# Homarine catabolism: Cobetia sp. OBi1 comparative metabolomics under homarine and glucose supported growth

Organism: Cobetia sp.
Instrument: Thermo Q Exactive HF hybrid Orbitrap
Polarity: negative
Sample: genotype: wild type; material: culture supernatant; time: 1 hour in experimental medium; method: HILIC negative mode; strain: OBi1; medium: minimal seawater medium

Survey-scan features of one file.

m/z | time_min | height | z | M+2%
101.023 | 10.57 | 1.6e5 | - | -
167.057 | 10.57 | 7.0e4 | - | -
156.996 | 10.57 | 6.6e4 | - | -
69.008 | 10.58 | 1.4e5 | - | -
129.030 | 10.58 | 1.0e5 | - | -
203.997 | 10.58 | 9.5e4 | - | -
228.089 | 10.58 | 8.2e4 | - | -
184.063 | 10.58 | 7.0e4 | - | -
68.013 | 10.60 | 4.1e5 | - | -
212.938 | 10.60 | 6.1e4 | - | -
225.089 | 10.61 | 1.4e5 | - | -
152.046 | 10.61 | 1.1e5 | - | -
293.892 | 10.61 | 1.1e5 | - | -
216.089 | 10.61 | 1.0e5 | - | -
121.040 | 10.61 | 9.0e4 | - | -
164.082 | 10.61 | 8.6e4 | - | -
155.058 | 10.63 | 3.9e5 | - | -
249.970 | 10.63 | 6.6e4 | - | -
143.071 | 10.66 | 9.2e4 | - | -
122.967 | 10.66 | 6.3e4 | - | -
61.017 | 10.67 | 1.6e5 | - | -
227.202 | 10.67 | 8.1e4 | - | -
234.932 | 10.69 | 1.2e5 | - | -
94.992 | 10.69 | 1.2e5 | - | -
413.054 | 10.69 | 9.0e4 | - | -
147.029 | 10.69 | 8.2e4 | - | -
210.932 | 10.69 | 7.8e4 | - | -
91.058 | 10.71 | 4.2e5 | - | -
297.153 | 10.71 | 1.0e5 | - | -
248.080 | 10.71 | 1.0e5 | - | -
185.083 | 10.72 | 8.6e4 | - | -
191.057 | 10.72 | 7.8e4 | - | -
124.039 | 10.72 | 7.4e4 | - | -
89.013 | 10.72 | 7.2e4 | - | -
82.960 | 10.72 | 6.1e4 | - | -
147.067 | 10.74 | 2.4e5 | - | -
173.083 | 10.74 | 2.0e5 | - | -
190.073 | 10.74 | 1.5e5 | - | -
227.143 | 10.74 | 1.2e5 | - | -
61.027 | 10.74 | 9.5e4 | - | -
105.045 | 10.75 | 5.0e5 | - | -
121.051 | 10.75 | 4.8e5 | - | -
120.056 | 10.75 | 4.7e5 | - | -
131.035 | 10.75 | 4.5e5 | - | -
130.040 | 10.75 | 4.1e5 | - | -
118.040 | 10.75 | 4.0e5 | - | -
150.067 | 10.75 | 3.8e5 | - | -
157.051 | 10.75 | 3.8e5 | - | -
159.067 | 10.75 | 3.7e5 | - | -
107.024 | 10.75 | 3.5e5 | - | -
186.078 | 10.75 | 3.2e5 | - | -
133.051 | 10.75 | 3.0e5 | - | -
138.066 | 10.75 | 2.5e5 | - | -
149.046 | 10.75 | 2.4e5 | - | -
113.035 | 10.75 | 1.9e5 | - | -
144.056 | 10.75 | 1.8e5 | - | -
96.056 | 10.75 | 1.7e5 | - | -
133.040 | 10.75 | 1.0e5 | - | -
165.078 | 10.75 | 9.7e4 | - | -
109.941 | 10.75 | 8.4e4 | - | -
163.062 | 10.77 | 5.1e5 | - | -
123.055 | 10.77 | 4.4e5 | - | -
82.029 | 10.77 | 4.2e5 | - | -
122.035 | 10.77 | 4.2e5 | - | -
110.035 | 10.77 | 3.9e5 | - | -
65.997 | 10.77 | 3.4e5 | - | -
99.019 | 10.77 | 2.5e5 | - | -
172.062 | 10.77 | 1.9e5 | - | -
127.050 | 10.77 | 1.1e5 | - | -
146.035 | 10.77 | 1.0e5 | - | -
138.030 | 10.77 | 7.8e4 | - | -
112.039 | 10.77 | 7.7e4 | - | -
145.061 | 10.78 | 5.2e5 | - | -
312.899 | 10.78 | 1.1e5 | - | -
258.922 | 10.78 | 8.5e4 | - | -
156.943 | 10.80 | 2.2e5 | - | -
96.984 | 10.81 | 2.4e5 | - | -
233.924 | 10.81 | 2.0e5 | - | -
311.902 | 10.81 | 1.4e5 | - | -
242.997 | 10.81 | 8.0e4 | - | -
336.328 | 10.81 | 7.2e4 | - | -
173.045 | 10.84 | 2.5e5 | - | -
100.003 | 10.84 | 7.8e4 | - | -
124.038 | 10.84 | 6.1e4 | - | -
174.962 | 10.86 | 1.5e5 | - | -
391.909 | 10.86 | 7.0e4 | - | -
82.040 | 10.89 | 3.6e5 | - | -
373.024 | 10.89 | 1.8e5 | - | -
370.869 | 10.89 | 1.5e5 | - | -
350.044 | 10.89 | 9.9e4 | - | -
146.024 | 10.89 | 7.0e4 | - | -
129.030 | 10.89 | 6.8e4 | - | -
159.011 | 10.89 | 6.8e4 | - | -
429.019 | 10.91 | 9.2e4 | - | -
72.992 | 10.91 | 9.1e4 | - | -
183.067 | 10.91 | 7.9e4 | - | -
184.020 | 10.91 | 6.6e4 | - | -
123.019 | 10.91 | 6.1e4 | - | -
248.080 | 10.92 | 8.7e4 | - | -
294.888 | 10.92 | 6.2e4 | - | -
161.045 | 10.98 | 2.5e5 | - | -
215.068 | 10.98 | 1.0e5 | - | -
133.051 | 11.00 | 4.0e5 | - | -
175.062 | 11.00 | 3.3e5 | - | -
107.024 | 11.00 | 3.1e5 | - | -
65.997 | 11.00 | 2.7e5 | - | -
172.062 | 11.00 | 2.7e5 | - | -
138.066 | 11.00 | 2.4e5 | - | -
114.004 | 11.00 | 2.0e5 | - | -
146.035 | 11.00 | 1.8e5 | - | -
200.094 | 11.00 | 1.7e5 | - | -
202.073 | 11.00 | 1.7e5 | - | -
184.062 | 11.00 | 1.3e5 | - | -
89.013 | 11.00 | 1.3e5 | - | -
161.083 | 11.00 | 1.3e5 | - | -
201.078 | 11.00 | 1.2e5 | - | -
402.983 | 11.00 | 1.1e5 | - | -
203.093 | 11.00 | 1.1e5 | - | -
110.043 | 11.00 | 1.1e5 | - | -
185.083 | 11.00 | 8.7e4 | - | -
84.019 | 11.00 | 7.9e4 | - | -
92.032 | 11.00 | 7.6e4 | - | -
135.035 | 11.00 | 6.6e4 | - | -
154.061 | 11.00 | 6.1e4 | - | -
61.001 | 11.01 | 3.5e5 | - | -
195.906 | 11.01 | 1.0e5 | - | -
406.903 | 11.01 | 9.2e4 | - | -
198.078 | 11.03 | 2.5e5 | - | -
165.077 | 11.03 | 1.2e5 | - | -
216.089 | 11.03 | 1.1e5 | - | -
122.035 | 11.04 | 4.1e5 | - | -
108.019 | 11.04 | 2.8e5 | - | -
189.078 | 11.04 | 2.4e5 | - | -
93.008 | 11.04 | 1.9e5 | - | -
69.008 | 11.04 | 1.7e5 | - | -
135.055 | 11.04 | 1.0e5 | - | -
124.058 | 11.04 | 6.9e4 | - | -
473.283 | 11.04 | 6.4e4 | - | -
157.061 | 11.06 | 4.1e5 | - | -
137.024 | 11.06 | 1.2e5 | - | -
207.992 | 11.06 | 9.8e4 | - | -
157.011 | 11.07 | 1.7e5 | - | -
172.007 | 11.07 | 1.0e5 | - | -
158.016 | 11.07 | 8.2e4 | - | -
227.146 | 11.07 | 7.7e4 | - | -
100.003 | 11.07 | 7.0e4 | - | -
162.959 | 11.09 | 1.0e5 | - | -
122.967 | 11.09 | 8.3e4 | - | -
90.970 | 11.12 | 4.7e5 | - | -
249.970 | 11.12 | 8.4e4 | - | -
66.009 | 11.15 | 2.9e5 | - | -
177.078 | 11.15 | 2.4e5 | - | -
164.082 | 11.15 | 1.1e5 | - | -
108.039 | 11.15 | 9.6e4 | - | -
211.278 | 11.23 | 1.4e5 | - | -
104.034 | 11.25 | 1.6e5 | - | -
154.061 | 11.25 | 6.2e4 | - | -
220.976 | 11.26 | 1.5e5 | - | -
148.051 | 11.28 | 5.1e5 | - | -
92.024 | 11.28 | 4.9e5 | - | -
130.040 | 11.28 | 4.7e5 | - | -
136.051 | 11.28 | 4.6e5 | - | -
163.062 | 11.28 | 4.6e5 | - | -
157.051 | 11.28 | 4.6e5 | - | -
150.066 | 11.28 | 3.6e5 | - | -
159.067 | 11.28 | 3.5e5 | - | -
147.067 | 11.28 | 3.4e5 | - | -
186.078 | 11.28 | 3.3e5 | - | -
122.035 | 11.28 | 3.3e5 | - | -
123.055 | 11.28 | 3.3e5 | - | -
175.062 | 11.28 | 3.2e5 | - | -
162.067 | 11.28 | 2.7e5 | - | -
146.072 | 11.28 | 2.4e5 | - | -
144.056 | 11.28 | 2.4e5 | - | -
111.055 | 11.28 | 2.4e5 | - | -
215.010 | 11.28 | 2.2e5 | - | -
149.046 | 11.28 | 2.2e5 | - | -
160.051 | 11.28 | 1.9e5 | - | -
172.062 | 11.28 | 1.9e5 | - | -
190.073 | 11.28 | 1.8e5 | - | -
202.073 | 11.28 | 1.5e5 | - | -
133.040 | 11.28 | 1.5e5 | - | -
216.089 | 11.28 | 1.4e5 | - | -
210.078 | 11.28 | 1.2e5 | - | -
196.062 | 11.28 | 1.2e5 | - | -
135.055 | 11.28 | 1.1e5 | - | -
119.060 | 11.28 | 1.0e5 | - | -
120.019 | 11.28 | 9.7e4 | - | -
152.046 | 11.28 | 9.3e4 | - | -
166.061 | 11.28 | 8.7e4 | - | -
156.056 | 11.28 | 8.4e4 | - | -
135.030 | 11.28 | 8.0e4 | - | -
134.035 | 11.29 | 4.1e5 | - | -
118.040 | 11.29 | 3.9e5 | - | -
168.027 | 11.29 | 3.8e5 | - | -
110.035 | 11.29 | 2.6e5 | - | -
124.051 | 11.29 | 2.6e5 | - | -
189.078 | 11.29 | 2.5e5 | - | -
121.040 | 11.29 | 1.7e5 | - | -
315.082 | 11.29 | 1.2e5 | - | -
